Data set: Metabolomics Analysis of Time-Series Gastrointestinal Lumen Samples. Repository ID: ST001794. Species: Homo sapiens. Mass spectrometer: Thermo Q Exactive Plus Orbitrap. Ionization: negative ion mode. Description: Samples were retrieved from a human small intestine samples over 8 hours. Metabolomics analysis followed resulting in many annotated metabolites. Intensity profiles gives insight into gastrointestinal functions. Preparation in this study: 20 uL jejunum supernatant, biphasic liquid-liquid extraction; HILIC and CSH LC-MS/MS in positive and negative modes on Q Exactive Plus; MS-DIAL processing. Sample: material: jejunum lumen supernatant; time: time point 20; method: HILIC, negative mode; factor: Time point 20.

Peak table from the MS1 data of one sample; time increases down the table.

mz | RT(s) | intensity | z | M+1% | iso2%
75.029 | 526 | 1.2e5 | - | - | -
317.146 | 526 | 1.0e5 | - | - | -
345.177 | 526 | 9.5e4 | - | - | -
429.198 | 526 | 8.7e4 | 1 | 19 | -
116.927 | 527 | 3.6e5 | - | - | -
280.136 | 527 | 2.7e5 | 1 | 8 | -
275.105 | 527 | 2.3e5 | 1 | 11 | -
277.117 | 527 | 2.1e5 | 1 | 9 | -
272.086 | 527 | 1.9e5 | 1 | 9 | -
106.046 | 527 | 3.5e5 | 1 | 9 | 14
228.098 | 527 | 2.0e5 | 1 | 9 | -
243.098 | 527 | 2.0e5 | 1 | 14 | -
242.114 | 527 | 1.5e5 | 1 | 11 | -
278.000 | 527 | 8.5e4 | - | - | -
72.008 | 527 | 7.3e4 | - | - | -
245.962 | 527 | 7.0e4 | - | - | -
244.962 | 528 | 5.6e5 | - | - | -
74.023 | 528 | 3.4e5 | 1 | 4 | 5
89.023 | 528 | 2.9e5 | - | - | -
300.119 | 528 | 1.5e5 | - | - | -
220.081 | 528 | 1.4e5 | - | - | -
281.018 | 528 | 1.4e5 | - | - | -
223.100 | 528 | 9.7e4 | - | - | -
231.059 | 528 | 4.8e5 | 1 | 8 | -
75.029 | 528 | 4.6e5 | 1 | 3 | -
61.987 | 528 | 2.0e5 | - | - | -
161.992 | 528 | 1.6e5 | 1 | 4 | -
302.065 | 528 | 1.6e5 | - | - | -
73.014 | 528 | 6.6e4 | - | - | -
364.121 | 528 | 6.5e4 | - | - | -
100.932 | 529 | 2.3e5 | - | - | -
490.196 | 529 | 1.8e5 | 1 | 17 | -
319.130 | 529 | 1.6e5 | 1 | 10 | -
487.177 | 529 | 1.3e5 | 1 | 22 | -
305.084 | 529 | 1.1e5 | - | - | -
316.112 | 529 | 1.1e5 | - | - | -
295.093 | 529 | 9.8e4 | - | - | -
248.981 | 529 | 9.3e4 | 1 | 19 | -
304.150 | 529 | 9.0e4 | 1 | 9 | -
192.030 | 529 | 8.9e4 | - | - | -
247.046 | 529 | 7.6e4 | - | - | -
418.111 | 529 | 3.5e5 | 1 | 15 | 29
165.011 | 529 | 2.7e5 | - | - | -
254.981 | 529 | 1.9e5 | 1 | 10 | -
116.024 | 529 | 9.4e4 | - | - | -
167.008 | 529 | 8.1e4 | - | - | -
332.145 | 529 | 7.8e4 | - | - | -
373.172 | 529 | 8.0e4 | - | - | -
235.075 | 529 | 6.4e4 | - | - | -
175.040 | 530 | 4.8e5 | 1 | 6 | -
290.135 | 530 | 3.8e5 | 1 | 13 | -
172.021 | 530 | 2.9e5 | - | - | -
331.161 | 530 | 1.4e5 | 1 | 15 | -
449.169 | 530 | 1.1e5 | 1 | 17 | -
446.150 | 530 | 7.2e4 | 1 | 22 | -
267.145 | 530 | 1.9e5 | 1 | 13 | -
134.063 | 530 | 1.3e5 | - | - | -
208.933 | 530 | 1.4e5 | - | - | -
377.084 | 531 | 3.4e5 | 1 | 15 | 28
89.023 | 531 | 3.1e5 | 1 | 4 | -
261.089 | 531 | 2.0e5 | - | - | -
189.004 | 531 | 1.2e5 | - | - | -
387.114 | 531 | 1.0e5 | 1 | 19 | -
258.070 | 531 | 8.8e4 | - | - | -
246.109 | 531 | 7.6e4 | - | - | -
264.108 | 531 | 7.0e4 | - | - | -
113.034 | 531 | 3.6e5 | 1 | 6 | -
199.032 | 531 | 2.6e5 | - | - | -
271.973 | 531 | 1.8e5 | - | - | -
114.018 | 531 | 1.7e5 | - | - | -
132.048 | 531 | 1.4e5 | - | - | -
202.051 | 531 | 1.2e5 | - | - | -
285.081 | 531 | 1.1e5 | - | - | -
115.047 | 531 | 1.0e5 | - | - | -
288.100 | 531 | 9.4e4 | - | - | -
274.992 | 531 | 8.3e4 | - | - | -
473.161 | 531 | 8.2e4 | - | - | -
107.086 | 532 | 2.3e5 | - | - | -
133.065 | 532 | 1.7e5 | - | - | -
273.120 | 532 | 1.3e5 | 1 | 15 | -
165.018 | 532 | 7.7e4 | - | - | -
288.119 | 532 | 2.4e5 | 1 | 12 | -
303.099 | 532 | 2.0e5 | 1 | 10 | -
492.230 | 532 | 1.5e5 | 1 | 22 | -
460.204 | 532 | 1.4e5 | 1 | 17 | -
305.112 | 532 | 1.2e5 | - | - | -
493.192 | 532 | 1.1e5 | - | - | -
306.118 | 532 | 9.4e4 | - | - | -
367.094 | 532 | 8.6e4 | - | - | -
219.064 | 532 | 7.7e4 | - | - | -
130.046 | 533 | 5.4e5 | - | - | -
100.932 | 533 | 2.2e5 | - | - | -
292.005 | 533 | 1.8e5 | 1 | 14 | -
325.143 | 533 | 1.7e5 | 1 | 13 | -
135.047 | 533 | 9.1e4 | - | - | -
157.930 | 533 | 8.2e4 | - | - | -
107.086 | 533 | 6.1e5 | 1 | 5 | -
102.054 | 533 | 5.3e5 | 1 | 6 | -
289.992 | 533 | 4.0e5 | - | - | -
133.065 | 533 | 3.9e5 | - | - | -
343.099 | 533 | 3.2e5 | 1 | 20 | -
132.059 | 533 | 2.9e5 | - | - | -
345.112 | 533 | 2.8e5 | 1 | 16 | -
196.975 | 533 | 2.0e5 | - | - | -
191.018 | 533 | 1.9e5 | - | - | -
532.206 | 533 | 1.5e5 | - | - | -
248.989 | 533 | 1.2e5 | - | - | -
365.081 | 533 | 9.0e4 | - | - | -
186.988 | 533 | 8.9e4 | - | - | -
534.218 | 533 | 6.7e4 | - | - | -
318.099 | 534 | 6.1e5 | 1 | 13 | -
147.048 | 534 | 6.1e5 | 1 | 4 | 24
102.054 | 534 | 5.6e5 | 1 | 6 | -
130.046 | 534 | 4.7e5 | 1 | 8 | 12
320.111 | 534 | 3.6e5 | - | - | -
340.081 | 534 | 2.5e5 | 1 | 13 | -
302.135 | 534 | 1.7e5 | 1 | 8 | -
315.080 | 534 | 1.6e5 | - | - | -
342.093 | 534 | 1.5e5 | - | - | -
519.241 | 534 | 7.8e4 | - | - | -
286.973 | 534 | 1.8e5 | 1 | 13 | -
389.167 | 534 | 7.7e4 | 1 | 21 | -
149.098 | 535 | 1.4e5 | - | - | -
61.987 | 535 | 1.0e5 | - | - | -
362.063 | 535 | 8.3e4 | - | - | -
146.013 | 535 | 6.7e4 | - | - | -
89.023 | 535 | 2.4e5 | - | - | -
171.045 | 535 | 1.0e5 | - | - | -
324.167 | 535 | 8.7e4 | - | - | -
332.145 | 535 | 4.1e5 | 1 | 17 | -
421.065 | 535 | 3.4e5 | 1 | 11 | -
199.071 | 535 | 1.3e5 | - | - | -
239.064 | 535 | 1.2e5 | 1 | 7 | -
75.007 | 535 | 1.0e5 | - | - | -
374.156 | 535 | 6.6e4 | - | - | -
547.236 | 536 | 1.7e5 | 1 | 26 | -
390.869 | 536 | 1.3e5 | - | - | -
207.022 | 536 | 9.6e4 | - | - | -
214.032 | 536 | 7.1e4 | - | - | -
131.081 | 536 | 2.3e5 | 1 | 10 | -
221.902 | 536 | 6.9e4 | - | - | -
347.125 | 536 | 6.9e4 | - | - | -
116.927 | 537 | 2.9e5 | - | - | -
243.059 | 537 | 1.1e5 | - | - | -
239.033 | 537 | 1.0e5 | - | - | -
269.994 | 537 | 7.8e4 | - | - | -
131.081 | 537 | 4.4e5 | 1 | 5 | -
107.053 | 537 | 2.1e5 | - | - | -
145.060 | 537 | 2.0e5 | - | - | -
61.987 | 537 | 1.7e5 | - | - | -
267.145 | 537 | 1.5e5 | 1 | 13 | -
246.109 | 537 | 6.8e4 | - | - | -
355.135 | 537 | 6.6e4 | - | - | -
101.023 | 538 | 1.1e5 | - | - | -
242.075 | 538 | 1.0e5 | - | - | -
241.059 | 538 | 9.9e4 | - | - | -
564.169 | 538 | 8.7e4 | 1 | 26 | 33
89.023 | 538 | 3.3e5 | - | - | -
214.047 | 538 | 2.3e5 | 1 | 7 | -
553.225 | 538 | 2.2e5 | 1 | 27 | -
290.135 | 538 | 1.1e5 | - | - | -
517.187 | 539 | 3.4e5 | 1 | 20 | -
491.180 | 539 | 3.2e5 | 1 | 20 | -
516.203 | 539 | 2.2e5 | 1 | 19 | -
488.161 | 539 | 1.5e5 | 1 | 20 | -
493.193 | 539 | 1.4e5 | 1 | 25 | -
561.214 | 539 | 1.1e5 | 1 | 32 | -
513.161 | 539 | 7.9e4 | 1 | 20 | -
445.072 | 539 | 7.1e4 | - | - | -
202.082 | 539 | 2.0e5 | 1 | 12 | -
556.163 | 539 | 1.7e5 | 1 | 19 | -
71.012 | 539 | 1.1e5 | - | - | -
89.023 | 539 | 5.1e5 | - | - | -
132.866 | 539 | 2.9e5 | - | - | -
274.104 | 539 | 1.5e5 | - | - | -
559.198 | 539 | 6.6e4 | 1 | 12 | -
449.169 | 540 | 3.4e5 | 1 | 21 | 4
97.028 | 540 | 2.8e5 | - | - | -
544.198 | 540 | 2.7e5 | 1 | 21 | -
446.150 | 540 | 2.2e5 | 1 | 20 | -
476.180 | 540 | 1.6e5 | 1 | 19 | -
83.012 | 540 | 1.4e5 | - | - | -
87.007 | 540 | 1.1e5 | - | - | -
474.165 | 540 | 6.9e4 | - | - | -
100.932 | 540 | 2.7e5 | - | - | -
73.028 | 541 | 2.8e5 | 1 | 3 | -
387.253 | 541 | 1.0e5 | 1 | 9 | -
132.866 | 542 | 3.0e5 | - | - | -
71.012 | 542 | 9.7e4 | - | - | -
456.104 | 542 | 1.6e5 | 1 | 29 | -
574.198 | 542 | 1.4e5 | 1 | 30 | -
564.169 | 542 | 8.2e4 | 1 | 19 | 36
523.088 | 542 | 7.7e4 | 1 | 12 | -
89.023 | 542 | 4.1e5 | - | - | -
61.987 | 542 | 7.5e4 | - | - | -
149.063 | 542 | 2.7e5 | - | - | -
143.033 | 543 | 4.4e5 | - | - | -
431.139 | 543 | 1.6e5 | 1 | 22 | -
136.862 | 543 | 1.0e5 | - | - | -
361.090 | 543 | 7.2e4 | - | - | -
